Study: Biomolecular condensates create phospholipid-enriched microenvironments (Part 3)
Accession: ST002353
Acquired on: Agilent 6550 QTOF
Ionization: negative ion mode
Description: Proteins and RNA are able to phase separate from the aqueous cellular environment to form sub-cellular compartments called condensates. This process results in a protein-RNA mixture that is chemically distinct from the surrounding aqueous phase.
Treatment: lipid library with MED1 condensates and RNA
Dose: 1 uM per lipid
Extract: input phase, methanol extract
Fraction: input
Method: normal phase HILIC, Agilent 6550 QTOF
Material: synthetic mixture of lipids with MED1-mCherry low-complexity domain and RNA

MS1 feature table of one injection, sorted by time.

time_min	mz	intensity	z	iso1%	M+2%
11.08	188.975	1.7e4	-	-	-
11.08	426.850	1.7e4	-	-	-
11.10	260.914	1.9e4	-	-	-
11.11	564.794	2.2e4	-	-	-
11.11	181.940	2.2e4	-	-	-
11.11	234.158	2.1e4	-	-	-
11.13	424.854	2.3e4	-	-	-
11.13	182.938	2.1e4	-	-	-
11.18	484.822	1.9e4	-	-	-
11.18	236.916	1.6e4	-	-	-
11.21	482.825	3.0e4	-	-	-
11.23	480.830	2.5e4	-	-	-
11.25	344.882	2.8e4	-	-	-
11.25	285.914	2.3e4	-	-	-
11.25	185.082	1.8e4	-	-	-
11.26	342.886	3.4e4	-	-	-
11.26	175.073	2.7e4	-	-	-
11.26	283.918	2.5e4	-	-	-
11.26	224.948	1.9e4	-	-	-
11.28	282.919	3.2e4	-	-	-
11.33	144.990	2.2e4	-	-	-
11.43	61.988	2.2e4	-	-	-
11.43	561.032	2.1e4	-	-	-
11.45	289.427	2.1e4	-	-	-
11.56	417.064	2.3e4	-	-	-
11.66	919.228	2.8e4	-	-	-
11.69	144.975	3.9e4	-	-	-
11.73	141.017	2.9e4	-	-	-
11.73	144.990	2.4e4	-	-	-
11.73	162.984	2.3e4	-	-	-
11.74	203.946	3.4e4	-	-	-
11.74	142.980	3.4e4	-	-	-
11.74	130.944	2.7e4	-	-	-
11.76	242.986	3.3e4	-	-	-
11.76	343.996	2.3e4	-	-	-
11.78	156.998	2.6e4	-	-	-
11.89	323.186	2.4e4	-	-	-
11.94	392.011	2.4e4	-	-	-
12.17	200.950	3.0e4	-	-	-
12.26	174.952	2.4e4	-	-	-
12.29	415.063	2.3e4	-	-	-
12.30	370.062	2.3e4	-	-	-
12.45	96.976	2.6e4	-	-	-
12.45	392.011	2.5e4	-	-	-
12.52	194.906	2.3e4	-	-	-
12.72	352.052	2.6e4	-	-	-
12.97	261.073	2.5e4	-	-	-
13.08	310.174	2.4e4	-	-	-
13.26	310.174	2.6e4	-	-	-
13.46	333.039	3.3e4	-	-	-
13.50	370.062	2.5e4	-	-	-
13.61	207.139	2.4e4	-	-	-
14.09	261.073	2.5e4	-	-	-
14.47	261.073	2.6e4	-	-	-
14.49	96.961	2.3e4	-	-	-
14.55	193.087	3.1e4	-	-	-
14.59	340.001	3.2e4	-	-	-
15.08	491.045	3.6e4	-	-	-
15.20	207.139	2.5e4	-	-	-
15.70	607.132	2.2e4	-	-	-
15.88	487.050	2.5e4	-	-	-
16.23	288.950	3.3e4	-	-	-
16.36	283.264	2.3e4	-	-	-
16.84	258.921	3.8e4	-	-	-
16.85	272.937	2.4e4	-	-	-
17.00	261.073	2.5e4	-	-	-
17.00	123.043	2.4e4	-	-	-
17.15	316.044	3.0e4	-	-	-
17.17	340.001	2.2e4	-	-	-
17.18	311.176	1.1e4	-	-	-
17.20	405.159	2.7e4	-	-	-
17.20	172.070	2.0e4	-	-	-
17.22	304.115	8.4e3	-	-	-
17.22	272.089	8.2e3	-	-	-
17.23	170.083	1.4e4	-	-	-
17.23	326.030	7.7e3	-	-	-
17.25	283.264	2.8e4	-	-	-
17.25	453.998	2.0e4	1	24	-
17.25	211.098	5.3e3	-	-	-
17.27	127.076	2.9e4	-	-	-
17.27	153.056	1.2e4	-	-	-
17.27	227.092	1.0e4	-	-	-
17.27	419.174	9.5e3	-	-	-
17.27	295.155	9.0e3	-	-	-
17.27	226.990	9.0e3	-	-	-
17.27	364.929	7.8e3	-	-	-
17.27	406.162	7.7e3	-	-	-
17.27	161.021	7.4e3	-	-	-
17.27	339.182	7.2e3	-	-	-
17.27	120.976	6.9e3	-	-	-
17.27	34.968	6.3e3	-	-	-
17.27	129.019	6.3e3	-	-	-
17.27	389.165	5.4e3	-	-	-
17.27	214.969	4.8e3	-	-	-
17.27	331.998	4.6e3	-	-	-
17.28	116.928	1.6e4	-	-	-
17.28	231.175	9.3e3	-	-	-
17.28	174.041	7.4e3	-	-	-
17.28	236.105	5.9e3	-	-	-
17.28	380.907	4.6e3	-	-	-
17.28	235.133	4.1e3	-	-	-
17.30	324.189	1.2e4	-	-	-
17.30	325.169	1.2e4	-	-	-
17.30	257.139	8.5e3	-	-	-
17.30	159.066	8.4e3	-	-	-
17.30	247.170	8.3e3	-	-	-
17.30	468.015	8.2e3	-	-	-
17.30	274.934	4.6e3	-	-	-
17.30	224.948	4.6e3	-	-	-
17.30	308.999	4.2e3	-	-	-
17.30	133.014	3.9e3	-	-	-
17.30	281.248	3.9e3	-	-	-
17.32	310.902	2.5e4	-	-	-
17.32	210.932	2.2e4	-	-	-
17.32	737.047	8.6e3	-	-	-
17.32	118.993	8.4e3	-	-	-
17.32	278.184	6.4e3	-	-	-
17.32	143.072	6.2e3	-	-	-
17.32	258.993	6.1e3	-	-	-
17.32	209.935	5.6e3	-	-	-
17.32	297.170	5.0e3	-	-	-
17.32	269.102	4.6e3	-	-	-
17.32	169.964	4.0e3	-	-	-
17.32	183.004	3.9e3	-	-	-
17.32	175.955	3.9e3	-	-	-
17.32	281.174	3.9e3	-	-	-
17.32	281.137	3.8e3	-	-	-
17.32	115.004	3.6e3	-	-	-
17.32	616.061	3.4e3	-	-	-
17.33	155.948	9.1e3	-	-	-
17.33	156.029	8.5e3	-	-	-
17.33	279.196	7.6e3	-	-	-
17.33	130.995	7.1e3	-	-	-
17.33	120.960	6.8e3	-	-	-
17.33	279.160	6.1e3	-	-	-
17.33	312.900	5.5e3	-	-	-
17.33	75.009	5.3e3	-	-	-
17.33	325.198	5.3e3	-	-	-
17.33	211.973	4.6e3	-	-	-
17.33	347.066	3.4e3	-	-	-
17.35	103.004	3.8e4	-	-	-
17.35	467.140	2.7e4	1	28	17
17.35	129.056	1.4e4	-	-	-
17.35	561.113	1.1e4	-	-	-
17.35	156.946	7.1e3	-	-	-
17.35	293.891	7.1e3	-	-	-
17.35	277.145	6.5e3	-	-	-
17.35	294.889	6.3e3	-	-	-
17.35	462.967	5.2e3	-	-	-
17.35	371.867	3.7e3	-	-	-
17.35	225.079	3.4e3	-	-	-
17.37	497.151	2.5e4	1	34	19
17.37	359.046	1.9e4	-	-	-
17.37	233.925	1.6e4	-	-	-
17.37	286.912	1.6e4	-	-	-
17.37	234.922	1.4e4	-	-	-
17.37	288.909	1.0e4	-	-	-
17.37	199.098	8.9e3	-	-	-
17.37	284.268	6.2e3	-	-	-
17.37	142.996	6.0e3	-	-	-
17.37	295.183	5.2e3	-	-	-
17.37	249.185	5.1e3	-	-	-
17.37	139.996	5.0e3	-	-	-
17.37	209.154	4.9e3	-	-	-
17.37	358.995	4.6e3	-	-	-
17.37	360.044	4.5e3	-	-	-
17.38	276.969	2.5e4	1	14	-
17.38	235.953	2.2e4	-	-	-
17.38	292.945	1.4e4	-	-	-
17.38	73.029	1.2e4	-	-	-
17.38	286.951	9.8e3	-	-	-
17.38	247.940	8.0e3	-	-	-
17.38	186.085	7.9e3	-	-	-
17.38	143.108	7.3e3	-	-	-
17.38	426.000	5.3e3	-	-	-
17.38	430.835	3.5e3	-	-	-
17.40	292.892	2.8e4	-	-	-
17.40	354.946	9.9e3	-	-	-
17.40	481.155	9.5e3	-	-	-
17.40	154.062	4.6e3	-	-	-
17.40	306.908	4.3e3	-	-	-
17.40	192.992	4.3e3	-	-	-
17.40	263.164	4.2e3	-	-	-
17.40	376.987	4.0e3	-	-	-
17.40	276.168	3.5e3	-	-	-
17.42	313.931	2.0e4	-	-	-
17.42	115.921	1.8e4	-	-	-
17.42	415.108	7.5e3	-	-	-
17.42	100.934	7.3e3	-	-	-
17.42	437.022	6.1e3	-	-	-
17.42	72.993	5.9e3	-	-	-
17.42	308.191	5.6e3	-	-	-
17.42	249.973	5.5e3	-	-	-
17.42	545.117	5.2e3	-	-	-
17.42	379.252	5.0e3	-	-	-
17.42	351.221	4.8e3	-	-	-
17.42	373.062	4.5e3	-	-	-
17.42	364.889	4.4e3	-	-	-
17.42	218.990	3.5e3	-	-	-
17.43	461.964	2.2e4	-	-	-
